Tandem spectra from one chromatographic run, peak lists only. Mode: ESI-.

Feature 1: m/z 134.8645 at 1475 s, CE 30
134.8645 100
118.0182 4
61.2444 3
52.2265 3

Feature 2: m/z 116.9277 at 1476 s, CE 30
116.9276 100
99.9259 22
66.0122 4

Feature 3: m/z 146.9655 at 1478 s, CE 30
61.9883 100
68.9956 12
102.9489 10

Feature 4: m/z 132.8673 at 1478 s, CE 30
132.8670 100
103.3293 4
98.1810 3

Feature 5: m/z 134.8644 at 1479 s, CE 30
134.8649 100
88.9704 4
105.9716 4
59.9872 4

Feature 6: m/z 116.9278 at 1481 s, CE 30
116.9276 100
99.9258 21
62.4942 4
58.5723 4

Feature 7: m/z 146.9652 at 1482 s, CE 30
61.9882 100
102.9484 15
68.9956 8
97.9278 8

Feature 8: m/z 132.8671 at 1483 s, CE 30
132.8673 100
53.2061 3
93.7734 3
82.5858 3
75.1659 3
89.0917 3
62.0783 3

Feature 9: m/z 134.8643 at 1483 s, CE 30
134.8646 100
87.1165 4
90.5099 4
74.8534 3
50.1403 3
67.0936 3

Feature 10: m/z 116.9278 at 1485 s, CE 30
116.9278 100
99.9257 25
83.9500 5
77.2535 4
91.4661 4
75.4327 4

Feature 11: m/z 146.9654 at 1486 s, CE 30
61.9882 100
102.9487 12
68.9958 12
78.1012 8
55.0003 7

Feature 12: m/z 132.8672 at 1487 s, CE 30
132.8672 100
107.6654 4
98.6027 4
128.0315 4
83.0858 3
55.6498 3

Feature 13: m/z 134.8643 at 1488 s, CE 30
134.8645 100
85.2733 3
52.8608 3

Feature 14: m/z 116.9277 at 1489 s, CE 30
116.9278 100
99.9260 31
59.5352 6

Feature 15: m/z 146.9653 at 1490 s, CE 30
61.9882 100
68.9958 12
139.1660 11

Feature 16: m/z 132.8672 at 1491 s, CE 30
132.8671 100
71.7354 4

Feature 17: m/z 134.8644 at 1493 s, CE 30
134.8647 100
119.6360 3
62.1640 3
65.6674 3

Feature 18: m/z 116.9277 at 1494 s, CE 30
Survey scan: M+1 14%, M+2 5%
116.9278 100
99.9256 22
51.1595 4
51.0794 3

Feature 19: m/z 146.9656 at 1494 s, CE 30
61.9880 100
68.9957 11
107.9975 8
58.9589 8
54.0466 6

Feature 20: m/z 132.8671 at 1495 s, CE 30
132.8671 100
56.9694 4
60.8975 4
79.0155 3

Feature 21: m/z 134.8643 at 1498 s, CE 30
134.8648 100
102.6084 4
108.4531 3
62.5733 3
81.6023 3
67.4329 3
53.8051 3
111.5852 3

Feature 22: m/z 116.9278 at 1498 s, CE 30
116.9277 100
99.9260 28
104.0531 4
54.7211 4

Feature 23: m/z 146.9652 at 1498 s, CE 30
61.9883 100
68.9958 15
102.9490 12
76.9434 8

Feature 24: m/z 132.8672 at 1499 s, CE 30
132.8672 100
70.5989 4
85.2617 4
51.5180 3

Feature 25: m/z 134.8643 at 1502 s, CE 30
134.8647 100
66.9985 3

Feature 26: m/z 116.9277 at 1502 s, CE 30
116.9278 100
99.9260 21
103.9758 5

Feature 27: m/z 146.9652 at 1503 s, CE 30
61.9882 100
68.9957 13
62.8945 6
62.9470 6

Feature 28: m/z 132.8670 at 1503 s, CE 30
132.8672 100
61.9400 4
75.0216 4
82.6678 3
51.3521 3
59.5352 3
104.5329 3

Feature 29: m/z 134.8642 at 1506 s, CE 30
134.8648 100
68.0245 4
76.9448 4
58.9489 4

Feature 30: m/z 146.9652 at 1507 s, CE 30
61.9882 100
102.9487 13
101.9476 10
68.9959 10
144.9772 7

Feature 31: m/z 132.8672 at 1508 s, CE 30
132.8673 100
83.4247 4
75.7983 4
98.6426 4
50.0680 3

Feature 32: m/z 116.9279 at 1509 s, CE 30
116.9276 100
99.9259 25
88.3028 4
88.0076 4
61.1920 4

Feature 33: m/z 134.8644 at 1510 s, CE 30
134.8648 100
84.2442 4
60.1494 3

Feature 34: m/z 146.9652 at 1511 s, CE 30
61.9881 100
68.9954 12
102.9483 10
61.0469 10

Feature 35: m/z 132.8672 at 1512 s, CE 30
132.8673 100
74.7832 4
64.8846 4
50.1660 4
55.4919 4

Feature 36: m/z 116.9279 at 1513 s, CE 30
116.9278 100
99.9261 31
56.7330 5
71.4951 4

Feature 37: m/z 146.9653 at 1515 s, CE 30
61.9882 100
102.9488 10
87.9252 8
59.0262 7

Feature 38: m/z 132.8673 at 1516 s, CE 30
132.8670 100
71.6064 4
72.6790 4
96.2717 4
62.3661 4

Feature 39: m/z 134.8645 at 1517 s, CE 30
134.8647 100
81.3897 4
53.4777 4
54.1836 4
66.6714 3

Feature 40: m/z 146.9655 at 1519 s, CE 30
61.9883 100
73.4719 9
62.4327 8
73.4865 8
73.4916 7
55.7046 7
70.3110 7
91.4484 7
71.6030 7

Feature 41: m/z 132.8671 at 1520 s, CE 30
132.8671 100
119.7319 4
72.5204 4
72.7961 4
60.5429 3

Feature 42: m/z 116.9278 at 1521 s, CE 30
116.9279 100
99.9256 30
62.8703 6
71.7130 5
67.0518 5
78.4231 5
70.3442 5
53.4790 4
57.8344 4

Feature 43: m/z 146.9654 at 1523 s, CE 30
61.9880 100
102.9485 9
68.9960 7
57.8987 7
83.8677 7

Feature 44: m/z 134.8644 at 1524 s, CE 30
134.8646 100
103.1132 4
119.8966 4
85.8913 3
131.1310 3
72.9564 3
86.0249 3

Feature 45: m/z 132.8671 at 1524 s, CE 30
132.8670 100
80.4938 3
111.2152 3
51.7920 3

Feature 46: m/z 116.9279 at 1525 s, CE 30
116.9276 100
99.9256 23
77.0150 5
86.5808 4

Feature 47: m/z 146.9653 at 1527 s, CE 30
61.9882 100
102.9486 13
145.0312 8
68.9956 7

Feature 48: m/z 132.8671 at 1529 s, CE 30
132.8670 100
76.7140 4
114.5187 4
52.8505 4
57.8712 4
92.7610 4

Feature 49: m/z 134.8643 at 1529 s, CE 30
134.8645 100
67.5823 4
101.8292 4
61.3915 4
84.0926 3

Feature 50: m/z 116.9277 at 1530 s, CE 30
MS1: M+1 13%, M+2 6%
116.9277 100
99.9259 27
79.1210 5
79.7942 5
63.3248 5
70.7909 4
99.3501 4

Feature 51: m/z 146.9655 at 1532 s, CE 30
61.9881 100
84.0901 8
102.9484 8
99.0052 7

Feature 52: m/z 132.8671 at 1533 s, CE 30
132.8672 100
86.4204 4

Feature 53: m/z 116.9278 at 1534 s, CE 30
116.9279 100
99.9259 31
66.1958 4
65.1575 4

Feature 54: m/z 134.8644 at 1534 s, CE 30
134.8646 100
58.5380 4
51.9156 4
62.2835 4
59.5210 4
85.0457 4

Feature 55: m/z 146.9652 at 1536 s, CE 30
61.9883 100
102.9490 10
68.9958 10
127.9630 9

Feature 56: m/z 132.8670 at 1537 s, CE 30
132.8674 100
117.7327 5
122.7840 5
75.4629 5
74.2635 4
60.9251 4
64.0869 4

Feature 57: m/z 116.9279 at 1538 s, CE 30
116.9280 100
99.9258 22
51.9975 4
57.0828 4

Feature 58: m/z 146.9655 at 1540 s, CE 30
61.9883 100
68.9958 13
102.9486 13

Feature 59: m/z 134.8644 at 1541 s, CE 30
134.8647 100
59.6259 4
73.5312 4
59.1974 4
120.9364 4
80.3120 4
66.6458 4

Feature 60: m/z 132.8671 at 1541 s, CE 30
132.8670 100
112.2793 4
98.9149 4
72.1381 4
113.4548 3
50.7207 3
54.8050 3

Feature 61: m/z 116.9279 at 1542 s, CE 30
116.9279 100
99.9258 26
113.7789 4
92.7910 4
55.6506 4
58.5923 4

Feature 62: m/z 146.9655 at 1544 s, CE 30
61.9882 100
68.9958 12
102.9485 11
137.8824 9

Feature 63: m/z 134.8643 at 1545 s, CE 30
134.8646 100
96.1095 4
65.0159 4
118.0665 4

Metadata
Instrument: Thermo Q Exactive HF hybrid Orbitrap
Study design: HEK293T cells transfected with GFP or SCCPDH-Myc were treated with DMSO or the CF corrector VX-445 to probe the off-target SCCPDH. Untargeted metabolomics tests whether SCCPDH overexpression alters amino acid metabolism and whether VX-445 gives opposite changes.
Sample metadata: run type: pooled QC; material: HEK cells; chromatography: HILIC; XBridge BEH Amide (100 x 2.1mm,2.5um)
Data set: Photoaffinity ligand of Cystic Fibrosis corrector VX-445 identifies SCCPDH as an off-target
